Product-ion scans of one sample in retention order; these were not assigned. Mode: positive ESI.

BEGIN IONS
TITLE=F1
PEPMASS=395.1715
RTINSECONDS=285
395.1671 999
393.1201 172
371.1058 104
365.9401 264
365.2784 184
356.8998 165
317.2438 55
309.0925 92
293.0640 215
274.1823 239
272.7713 208
269.0232 362
250.1744 80
244.0715 184
235.9803 165
229.0868 208
224.9097 196
211.1326 202
208.1291 245
203.0446 165
179.1425 184
133.0806 190
121.1019 245
END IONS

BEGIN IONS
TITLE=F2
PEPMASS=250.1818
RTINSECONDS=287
244.9389 754
232.0794 771
228.0612 701
215.0721 771
213.9303 736
199.0934 999
192.9619 842
159.0257 929
END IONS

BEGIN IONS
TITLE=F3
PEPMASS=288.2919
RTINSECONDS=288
288.2928 999
271.1910 251
263.1054 201
259.9309 245
256.9670 383
232.8980 302
231.9065 295
229.0803 182
226.9450 327
223.1202 320
216.1027 377
113.0586 421
106.0871 214
98.8821 226
END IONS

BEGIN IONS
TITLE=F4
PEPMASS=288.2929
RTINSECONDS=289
288.2926 999
286.3137 270
286.1286 182
276.1084 40
269.0357 196
267.1015 263
264.9152 243
249.0615 412
241.9503 283
239.2479 283
230.8870 108
229.8757 61
222.9094 149
196.0266 243
161.0661 115
113.0564 257
106.0851 412
END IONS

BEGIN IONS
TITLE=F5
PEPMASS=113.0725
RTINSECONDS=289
113.0723 233
95.0186 377
86.0753 203
86.0588 999
END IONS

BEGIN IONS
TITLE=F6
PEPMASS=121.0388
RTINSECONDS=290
121.0376 999
104.0054 437
END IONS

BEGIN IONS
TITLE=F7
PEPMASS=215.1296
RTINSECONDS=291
213.2472 292
206.1224 315
197.1505 177
197.0249 248
194.1295 326
185.1331 292
180.1419 237
127.0227 188
120.9792 188
106.0524 215
105.0547 999
END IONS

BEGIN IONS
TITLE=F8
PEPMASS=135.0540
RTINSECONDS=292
135.0531 999
131.2604 384
END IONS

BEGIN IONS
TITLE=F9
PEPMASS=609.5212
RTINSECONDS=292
607.4534 120
607.4088 111
606.3705 120
597.7621 124
578.3694 137
561.1183 94
559.6588 153
536.4957 140
507.2701 124
458.1916 91
428.2290 101
413.9857 179
365.1982 172
340.8633 94
325.9243 169
307.0500 130
296.2455 137
295.2435 439
294.2427 999
289.8788 137
278.8651 94
212.2116 208
209.1516 104
208.1519 143
163.1096 133
146.0924 130
126.9353 117
94.1058 124
END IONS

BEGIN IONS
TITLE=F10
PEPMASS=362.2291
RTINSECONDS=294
336.9380 126
323.2295 143
302.9131 147
298.1447 143
296.2419 106
295.2434 549
294.2385 999
247.1161 205
232.0823 136
219.1041 198
209.0220 92
163.0764 160
124.1187 150
113.1304 147
END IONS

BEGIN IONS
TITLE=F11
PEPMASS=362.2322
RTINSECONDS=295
360.1828 176
344.3013 162
343.3019 71
343.2061 171
297.2492 271
296.2248 147
295.7560 81
295.2459 799
294.9084 100
294.2764 176
294.2384 999
173.1112 209
132.8556 95
END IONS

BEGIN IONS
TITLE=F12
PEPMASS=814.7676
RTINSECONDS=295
801.4537 116
766.7651 224
729.9556 127
721.2124 119
719.7443 123
712.1822 119
698.3966 166
670.1223 119
609.4301 206
565.4894 214
545.5208 138
544.5641 138
544.5132 485
543.5063 503
541.9728 206
516.7835 109
504.8180 134
393.9479 174
336.1427 141
310.2259 177
309.8407 130
306.8791 199
294.2396 282
274.2872 130
274.2649 304
273.2596 166
272.2595 999
177.1089 138
END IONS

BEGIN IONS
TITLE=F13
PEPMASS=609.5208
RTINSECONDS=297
606.3951 135
579.3887 161
568.9140 188
557.1725 157
553.1144 131
520.7612 135
504.7737 52
445.7314 118
434.2507 175
433.9068 161
366.1414 201
315.9129 57
313.1194 253
296.2526 358
295.2424 253
294.2812 196
294.2408 999
285.0164 148
272.2621 188
234.8631 227
END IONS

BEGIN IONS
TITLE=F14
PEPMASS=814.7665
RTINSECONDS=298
811.4851 152
770.9679 131
723.9073 131
720.9938 131
664.7686 135
664.0406 142
657.0735 114
641.1678 225
630.4160 124
586.4088 200
566.4829 135
565.5886 121
565.4562 118
547.3062 190
545.5023 114
544.5080 149
543.6041 156
543.5054 598
543.2147 145
475.2791 169
464.8655 128
437.2066 118
380.1211 142
294.2403 429
273.2571 176
272.2949 114
272.2564 999
127.0362 128
END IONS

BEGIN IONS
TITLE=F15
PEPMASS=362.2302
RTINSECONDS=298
360.2512 155
358.9086 235
338.9089 155
319.1237 187
307.7893 112
307.1685 267
300.8883 219
296.2079 43
295.2444 406
294.2372 999
291.9310 198
268.2764 187
262.3030 166
251.1250 203
240.0825 246
229.0715 187
226.2148 443
164.9129 139
157.1078 203
132.9313 53
123.0729 187
END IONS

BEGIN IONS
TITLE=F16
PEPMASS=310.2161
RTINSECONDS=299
310.2128 999
306.9036 352
286.9233 296
280.0985 320
277.0446 240
273.1949 208
267.1212 224
263.1282 272
251.2416 376
246.9069 256
239.0266 312
237.2189 408
235.0734 216
234.9423 376
214.2457 336
209.1315 256
160.0908 304
139.1126 392
93.0726 384
END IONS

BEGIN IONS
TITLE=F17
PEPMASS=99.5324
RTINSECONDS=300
96.0353 523
88.0200 999
END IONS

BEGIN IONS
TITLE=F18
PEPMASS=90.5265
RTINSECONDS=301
90.5249 419
88.5208 262
88.0223 999
79.3445 51
79.0171 212
END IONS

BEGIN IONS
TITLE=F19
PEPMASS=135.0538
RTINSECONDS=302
135.0538 999
115.9658 178
END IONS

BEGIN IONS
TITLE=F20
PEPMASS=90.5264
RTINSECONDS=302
88.0230 999
79.0180 704
78.9092 232
END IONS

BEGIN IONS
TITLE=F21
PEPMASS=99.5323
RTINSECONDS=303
97.0299 729
97.0103 634
96.0101 932
88.0629 148
88.0283 743
79.0205 999
END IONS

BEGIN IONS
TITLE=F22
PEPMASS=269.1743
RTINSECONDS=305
248.2499 291
248.1214 236
247.9335 563
240.2370 527
233.7554 908
229.2134 999
218.9810 599
115.0383 109
END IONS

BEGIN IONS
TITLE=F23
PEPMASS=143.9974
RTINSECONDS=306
133.1152 326
131.9601 357
125.9895 907
122.0236 489
121.9690 979
104.0103 601
103.9530 438
84.9616 999
END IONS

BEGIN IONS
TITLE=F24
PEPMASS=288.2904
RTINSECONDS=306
288.2930 999
286.2742 169
269.9116 164
240.9159 164
238.9442 199
161.0641 108
134.1083 260
130.0785 186
113.0821 225
113.0593 182
107.0669 229
END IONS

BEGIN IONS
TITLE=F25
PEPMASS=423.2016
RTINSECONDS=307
423.1979 999
421.2491 59
419.9764 54
413.7514 90
407.3440 63
401.1897 83
387.1450 124
383.1404 101
365.1035 126
360.8672 106
337.8885 72
331.1011 99
330.9564 83
330.7610 47
321.0241 101
320.1908 97
313.1760 95
297.1160 88
296.9171 50
296.2013 95
294.2432 113
274.8248 63
269.1732 104
238.2097 101
218.7690 70
163.0691 101
119.0641 88
99.0485 104
END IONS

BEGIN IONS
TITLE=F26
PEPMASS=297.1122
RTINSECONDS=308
297.1138 999
288.8640 217
280.2598 440
279.2375 204
276.0725 414
275.1612 270
269.9210 256
259.0984 302
250.9330 361
243.2301 270
199.1245 361
149.1274 237
147.1111 329
142.9377 217
95.0866 342
END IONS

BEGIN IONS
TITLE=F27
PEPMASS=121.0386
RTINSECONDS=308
104.0061 596
99.8578 461
99.0802 519
97.0281 480
88.0229 999
END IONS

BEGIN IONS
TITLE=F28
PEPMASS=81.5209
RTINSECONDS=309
79.5163 327
79.0737 109
79.0175 999
END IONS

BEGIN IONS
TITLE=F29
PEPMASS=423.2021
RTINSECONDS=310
423.1978 999
421.2494 123
420.3151 56
418.1812 60
410.7957 127
407.3162 82
403.2602 123
387.2040 145
384.1691 104
363.3198 75
357.0278 78
349.2279 149
346.1720 116
341.9443 164
339.2575 179
336.1982 127
325.8279 86
319.2344 168
313.7643 194
313.2149 97
311.1943 145
295.1926 149
294.2605 171
288.9189 246
227.0835 190
END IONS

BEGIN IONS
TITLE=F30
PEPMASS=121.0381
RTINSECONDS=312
104.0081 999
103.9574 758
97.0280 925
96.9928 833
93.0669 796
END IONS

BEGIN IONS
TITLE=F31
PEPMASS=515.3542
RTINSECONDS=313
512.2285 273
498.3552 242
483.3038 258
469.6850 398
453.8171 242
435.5157 242
431.9949 320
421.9102 336
409.8039 289
391.7997 312
388.1432 429
373.0774 304
354.8358 242
353.1968 234
352.1510 219
341.1682 328
314.8991 414
293.1897 398
278.2012 250
271.1835 203
270.1677 312
269.1728 999
267.2122 226
262.1806 367
252.9057 187
192.8790 273
158.9554 343
148.0436 242
END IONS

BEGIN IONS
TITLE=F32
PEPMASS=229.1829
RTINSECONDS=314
229.1803 999
212.1711 267
204.9648 274
200.0909 315
187.0296 137
186.9559 226
176.9000 356
175.1558 280
173.1454 260
162.0141 233
158.9604 274
155.8315 41
152.1493 308
151.1182 267
141.9561 116
135.9476 342
133.1034 198
119.0861 280
95.0846 301
81.0471 41
END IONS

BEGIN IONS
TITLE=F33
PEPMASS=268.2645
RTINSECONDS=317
268.2621 999
266.7344 164
264.8829 109
253.2441 160
247.0412 160
246.2010 150
245.0933 270
242.9042 131
238.2461 139
236.0838 179
227.0860 153
226.2535 150
211.2074 128
185.0140 204
178.0578 357
170.0657 128
169.0531 146
158.0989 135
111.1151 51
END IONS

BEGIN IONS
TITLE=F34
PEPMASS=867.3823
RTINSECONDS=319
865.4049 191
840.7637 293
786.9319 287
747.5894 299
745.8557 269
737.3523 161
709.1922 209
707.5089 180
679.6812 305
662.7599 275
639.6628 180
612.3896 168
558.3843 221
537.9938 161
528.7888 269
506.1328 197
456.3542 185
456.1829 413
455.1844 227
454.2125 269
454.1670 544
453.1694 999
437.1941 203
393.3404 203
368.2641 180
364.1726 275
356.1220 281
226.9542 299
END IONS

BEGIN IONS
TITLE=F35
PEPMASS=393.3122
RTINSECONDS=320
391.7018 319
391.2886 420
371.7077 304
364.6782 608
361.3246 507
342.8790 521
336.3148 434
335.3021 623
312.1352 710
311.1268 753
305.0950 333
302.8688 434
290.2416 724
271.1118 724
268.2768 463
268.2540 188
262.2229 275
251.7372 521
236.1423 203
219.9828 999
203.1014 608
201.9805 637
165.1329 420
156.0751 493
155.9311 348
127.1103 652
126.0549 883
104.0082 536
END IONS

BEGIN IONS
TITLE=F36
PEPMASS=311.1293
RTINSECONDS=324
311.1276 999
309.1341 132
294.2395 58
290.9531 52
268.2642 123
259.1654 72
257.7138 25
240.2859 40
204.1086 51
197.0800 70
145.0270 18
144.9312 52
142.9385 384
135.0586 63
112.1047 22
END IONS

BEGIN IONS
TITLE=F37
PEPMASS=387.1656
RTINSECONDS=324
385.2529 221
367.8956 192
367.1734 207
366.1984 235
364.2182 207
364.1461 216
360.1433 211
359.1450 480
344.8811 226
341.1744 192
341.1298 999
323.1498 355
323.1184 303
310.8535 207
308.8494 355
305.1092 418
289.0598 240
272.8268 211
201.9746 250
195.9516 279
179.9765 207
172.9469 250
169.0480 283
165.1454 269
156.8660 250
154.9349 567
138.9215 202
136.9200 797
END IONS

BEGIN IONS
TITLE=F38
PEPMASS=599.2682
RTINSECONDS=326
599.2603 679
597.3779 82
597.3339 82
597.2808 107
540.2012 87
423.3658 90
398.2627 138
370.0908 119
363.9564 65
353.2678 95
329.1422 75
328.9582 75
323.0903 124
313.7813 95
313.1265 90
312.1257 199
311.1258 999
311.0569 90
310.9096 78
273.1752 85
266.2151 184
258.1163 90
237.8075 155
227.1311 90
199.1635 121
183.0822 136
142.9376 104
126.9129 68
END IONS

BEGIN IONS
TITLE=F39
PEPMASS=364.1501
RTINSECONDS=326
364.1501 356
362.3228 417
360.1531 252
360.1003 191
359.1410 625
345.1989 139
343.1400 417
342.1289 252
341.9989 400
341.1316 999
331.1514 304
323.1197 330
322.1580 339
308.8616 391
307.1616 304
306.1098 252
305.1102 269
287.8944 339
266.2021 356
240.1596 452
200.0037 235
190.9476 339
172.9361 365
161.0990 426
154.9313 556
136.9227 660
END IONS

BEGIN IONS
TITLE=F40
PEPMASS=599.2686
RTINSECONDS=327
599.2623 621
584.2629 169
551.7916 138
444.2296 138
442.9603 150
429.1886 185
418.7217 126
398.8465 161
369.2573 189
355.1507 161
314.1374 134
313.1284 350
312.1284 157
311.2430 153
311.1293 999
307.1895 145
266.2022 138
233.0774 157
219.1220 161
211.1353 181
198.8466 185
197.8550 193
195.1007 122
181.9698 142
181.0829 173
142.9375 299
108.0257 189
96.9673 145
END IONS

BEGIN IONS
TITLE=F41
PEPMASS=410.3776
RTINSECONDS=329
410.3719 794
408.3159 335
393.3763 349
393.3448 253
393.0135 294
385.2142 376
377.3241 308
376.3246 999
366.1759 322
358.3047 260
349.3242 301
348.3327 260
345.1327 260
343.1551 253
338.3383 349
334.3188 417
333.3087 274
311.1273 335
268.7036 294
235.2018 246
199.9785 287
173.0330 274
153.1495 315
123.1172 274
111.1236 410
111.0817 267
100.0785 280
99.0307 363
END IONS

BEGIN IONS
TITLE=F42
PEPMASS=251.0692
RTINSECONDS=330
251.0709 999
235.1377 312
217.1980 192
201.7685 55
123.0818 431
END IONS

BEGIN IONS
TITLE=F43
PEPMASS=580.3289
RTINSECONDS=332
578.3309 75
539.3231 67
339.1102 158
338.1072 168
337.1039 342
337.0623 64
327.1029 59
325.7949 74
324.2750 70
323.2740 107
323.2046 85
322.2729 999
313.1438 75
313.1122 57
312.1258 146
311.1238 196
293.3292 60
291.1600 87
278.1812 67
258.1960 89
240.2704 60
239.1342 64
215.0633 99
191.1344 74
187.1601 65
174.1386 87
142.9363 96
125.8396 59
END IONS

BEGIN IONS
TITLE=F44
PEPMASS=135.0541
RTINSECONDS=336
135.0532 999
133.9698 106
END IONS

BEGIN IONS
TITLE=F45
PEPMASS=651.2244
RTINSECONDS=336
634.3367 70
627.8414 78
613.0786 60
609.2729 60
594.3385 73
592.3619 76
572.3628 76
509.9250 60
453.1561 79
427.2374 57
385.1625 66
366.9750 62
339.1064 71
338.1087 217
337.1754 83
337.1042 999
335.1735 62
333.1811 60
322.2704 176
317.1511 74
302.1730 91
265.9651 92
231.0412 66
210.1236 92
178.9879 65
173.0589 79
153.8367 60
105.0307 73
END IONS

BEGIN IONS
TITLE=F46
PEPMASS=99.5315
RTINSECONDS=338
90.0220 983
88.0235 999
79.0168 899
END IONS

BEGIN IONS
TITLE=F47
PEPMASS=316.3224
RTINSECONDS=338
314.3098 426
299.3233 721
299.0618 590
298.3194 655
298.2266 999
296.2892 459
292.0627 409
289.1233 803
287.0708 246
283.0280 213
281.2487 590
275.0645 934
265.1348 884
262.8824 557
261.2147 623
250.9321 623
250.8754 819
230.8987 868
181.0716 459
149.0608 852
143.1120 770
135.0536 884
125.1198 377
123.1101 344
111.1211 311
104.0666 999
102.0897 639
97.0992 737
END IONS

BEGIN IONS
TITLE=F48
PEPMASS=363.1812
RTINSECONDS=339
361.2324 288
361.1984 265
347.2926 166
344.0423 280
331.1071 303
323.1753 280
321.1441 250
315.8873 272
309.1403 295
284.2439 250
284.2204 227
283.2203 999
250.0790 265
209.8247 227
201.0170 129
199.0732 363
181.0823 272
173.1946 45
161.1289 348
85.9313 272
END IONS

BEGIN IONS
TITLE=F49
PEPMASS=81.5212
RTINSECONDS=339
79.0195 999
END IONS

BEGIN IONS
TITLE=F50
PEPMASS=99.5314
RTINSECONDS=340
97.0278 688
88.0236 711
79.0169 999
END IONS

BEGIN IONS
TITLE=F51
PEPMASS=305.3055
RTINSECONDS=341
305.3043 999
303.2977 38
303.1418 43
302.3044 44
295.3698 39
295.0349 50
281.9023 43
264.9121 46
255.2930 50
249.8564 35
249.0366 39
214.2400 69
213.2420 55
213.2379 94
212.2356 564
209.1200 38
183.1064 38
174.9953 69
161.7965 37
159.1561 55
140.0573 52
137.1352 44
129.0843 36
113.0586 51
92.0584 46
91.0531 246
91.0327 38
90.9777 46
END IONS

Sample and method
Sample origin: Homo sapiens
Mass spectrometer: maXis
Clinical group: healthy
Material: hand skin swab
Method: C18 reverse phase, ESI positive, maXis
Extract: ethanol-water (1:1)
Data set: Trace detection of skin molecules on objects Volunteers 1-11 MS/MS Data
Tags: proteomics
MassIVE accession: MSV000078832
